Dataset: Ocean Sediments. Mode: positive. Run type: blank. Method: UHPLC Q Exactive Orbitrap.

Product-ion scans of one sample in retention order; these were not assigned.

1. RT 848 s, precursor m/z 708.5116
236.149 [44]  251.047 [55]  327.078 [676]
383.141 [493]  439.203 [609]  495.266 [1000]
551.329 [464]  607.391 [771]  663.453 [589]

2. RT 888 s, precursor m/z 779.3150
123.042 [48]  159.091 [77]  162.958 [52]
175.132 [44]  182.083 [87]  225.140 [62]
366.180 [147]  371.137 [87]  388.163 [1000]
414.142 [692]  537.565 [61]  779.312 [126]

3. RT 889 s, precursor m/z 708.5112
251.047 [56]  327.078 [645]  383.141 [437]
439.203 [538]  495.266 [1000]  551.327 [471]
607.392 [721]  663.453 [634]

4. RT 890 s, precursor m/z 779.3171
91.886 [47]  123.042 [43]  159.092 [104]
182.081 [65]  203.146 [39]  203.776 [40]
229.069 [46]  366.181 [105]  371.139 [86]
386.258 [44]  388.115 [74]  388.163 [1000]
414.142 [756]  441.229 [40]  519.685 [42]
637.759 [44]  698.064 [47]  779.309 [117]

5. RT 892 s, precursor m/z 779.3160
119.864 [34]  159.091 [93]  182.081 [79]
204.063 [73]  225.138 [65]  251.119 [39]
366.181 [116]  371.135 [158]  388.163 [1000]
414.142 [640]  438.153 [42]  779.312 [128]

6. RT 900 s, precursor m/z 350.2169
97.065 [80]  126.937 [65]  151.110 [67]
251.107 [167]  266.129 [1000]

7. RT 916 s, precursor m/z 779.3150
99.015 [62]  105.136 [56]  159.091 [126]
204.062 [124]  225.140 [81]  246.788 [59]
256.093 [60]  366.183 [87]  367.183 [98]
371.136 [114]  388.163 [1000]  389.166 [875]
414.142 [477]  415.145 [535]  490.418 [74]
597.588 [72]  646.572 [75]  747.730 [75]

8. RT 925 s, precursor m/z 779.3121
70.969 [32]  159.091 [80]  182.081 [50]
204.063 [49]  225.138 [72]  251.119 [68]
366.180 [150]  371.136 [128]  388.163 [1000]
414.142 [740]  471.045 [48]  779.311 [139]

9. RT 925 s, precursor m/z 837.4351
75.965 [52]  259.092 [142]  512.656 [66]
534.372 [64]  538.628 [69]  567.327 [445]
769.448 [1000]  791.430 [863]

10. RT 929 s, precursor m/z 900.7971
90.977 [571]  158.964 [85]  220.935 [481]
226.951 [139]  288.922 [1000]  356.910 [113]
424.897 [492]  492.884 [129]

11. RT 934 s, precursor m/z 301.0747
70.066 [140]  81.070 [57]  84.960 [55]
86.097 [75]  92.098 [48]  116.071 [178]
137.969 [52]  143.094 [51]  151.072 [66]
301.075 [1000]

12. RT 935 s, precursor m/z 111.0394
83.050 [60]  87.005 [57]  88.005 [1000]
97.010 [494]  100.012 [289]

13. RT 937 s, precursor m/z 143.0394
70.013 [144]  79.019 [1000]  88.024 [445]
97.008 [101]  120.024 [260]

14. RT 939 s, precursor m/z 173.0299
90.904 [129]  97.008 [64]  99.004 [232]
122.019 [922]  131.930 [46]  132.004 [154]
145.035 [34]  149.940 [236]  149.980 [38]
150.014 [1000]  167.951 [34]  173.030 [60]

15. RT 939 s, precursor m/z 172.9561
90.904 [158]  97.008 [61]  99.004 [249]
122.019 [938]  131.930 [57]  132.004 [166]
145.035 [39]  148.977 [32]  149.940 [258]
149.981 [31]  150.014 [1000]  167.951 [32]

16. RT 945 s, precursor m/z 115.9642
70.066 [407]  72.029 [168]  74.932 [1000]
74.938 [640]  75.027 [59]  81.034 [32]
92.949 [572]  92.999 [92]  93.037 [341]
110.959 [202]  115.964 [215]

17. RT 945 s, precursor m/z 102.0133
70.013 [211]  74.976 [41]  79.019 [1000]
88.024 [378]  97.008 [115]

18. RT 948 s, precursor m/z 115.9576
70.066 [383]  72.029 [165]  74.932 [1000]
74.938 [649]  75.027 [50]  81.034 [31]
88.076 [46]  92.949 [582]  92.999 [75]
93.037 [308]  110.959 [207]

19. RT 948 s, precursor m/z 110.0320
72.938 [41]  77.999 [106]  81.034 [40]
82.037 [175]  87.005 [1000]  90.948 [46]
96.010 [85]  110.032 [59]

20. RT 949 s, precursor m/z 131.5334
71.930 [53]  72.938 [76]  79.018 [35]
86.097 [90]  88.005 [1000]  90.904 [39]
90.948 [70]  97.010 [618]  99.004 [40]
100.012 [35]  106.015 [32]  107.951 [48]
111.021 [46]  113.964 [55]  115.964 [246]
116.972 [60]  122.019 [67]  125.961 [99]

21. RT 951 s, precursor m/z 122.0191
70.013 [220]  79.018 [1000]  88.024 [341]
122.019 [43]

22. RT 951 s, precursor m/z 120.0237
76.999 [35]  78.998 [36]  79.022 [1000]
86.004 [163]  92.050 [73]  95.009 [77]
96.996 [155]  97.008 [222]  120.024 [226]

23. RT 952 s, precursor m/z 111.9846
70.066 [71]  70.943 [273]  75.936 [39]
84.053 [37]  84.081 [35]  88.005 [96]
88.953 [218]  89.002 [1000]  91.006 [38]
94.029 [53]  94.066 [33]  95.024 [40]
95.050 [31]  97.010 [52]  98.008 [743]
100.012 [349]  106.963 [90]  107.013 [52]
